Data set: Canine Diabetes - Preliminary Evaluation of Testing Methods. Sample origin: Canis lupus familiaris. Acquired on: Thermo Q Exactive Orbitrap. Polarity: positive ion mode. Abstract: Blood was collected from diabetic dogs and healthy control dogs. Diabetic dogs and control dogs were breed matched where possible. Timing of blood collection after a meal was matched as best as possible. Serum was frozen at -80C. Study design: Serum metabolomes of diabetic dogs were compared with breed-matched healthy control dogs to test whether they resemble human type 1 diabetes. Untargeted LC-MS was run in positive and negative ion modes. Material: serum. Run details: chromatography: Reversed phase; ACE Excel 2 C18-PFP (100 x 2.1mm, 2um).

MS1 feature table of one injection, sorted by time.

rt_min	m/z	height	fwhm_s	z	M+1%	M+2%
11.22	89.008	2.2e5	1	-	-	-
11.23	245.117	1.7e5	2	1	19	-
11.23	83.517	1.6e5	2	-	-	-
11.23	412.326	2.1e5	6	1	25	-
11.25	91.504	4.0e5	10	-	-	-
11.25	88.076	2.6e5	115	-	-	-
11.25	83.517	1.8e5	2	-	-	-
11.25	89.008	2.2e5	1	-	-	-
11.26	215.164	4.1e5	3	1	14	-
11.26	89.507	8.4e5	2	-	-	-
11.27	168.085	1.7e5	2	2	25	-
11.27	197.153	1.7e5	3	1	17	-
11.27	79.018	1.6e5	2	-	-	-
11.27	114.091	1.7e5	6	-	-	-
11.28	90.507	9.9e5	4	-	-	-
11.28	89.008	2.2e5	1	-	-	-
11.29	102.006	2.3e5	4	-	-	-
11.29	82.022	4.3e5	1	-	-	-
11.29	266.151	2.3e5	15	-	-	-
11.29	99.014	1.6e5	9	-	-	-
11.29	89.507	9.1e5	1	-	-	-
11.30	134.045	4.0e5	2	-	-	-
11.30	251.181	1.2e6	15	-	-	-
11.31	89.507	8.5e5	1	-	-	-
11.31	268.188	4.7e5	16	-	-	-
11.31	79.018	1.8e5	5	-	-	-
11.31	82.537	2.9e5	4	-	-	-
11.31	89.008	2.4e5	3	-	-	-
11.32	82.022	4.3e5	1	-	-	-
11.32	83.517	1.6e5	2	-	-	-
11.32	158.154	1.2e6	2	1	10	-
11.32	90.507	1.1e6	2	-	-	-
11.32	174.601	3.8e5	14	2	20	-
11.32	166.097	1.8e5	81	-	-	-
11.33	89.507	8.5e5	1	-	-	-
11.33	193.158	1.7e5	17	-	-	-
11.34	70.012	5.5e5	5	-	-	-
11.34	211.169	2.3e5	17	-	-	-
11.34	74.060	9.4e5	275	-	-	-
11.34	82.537	2.4e5	2	-	-	-
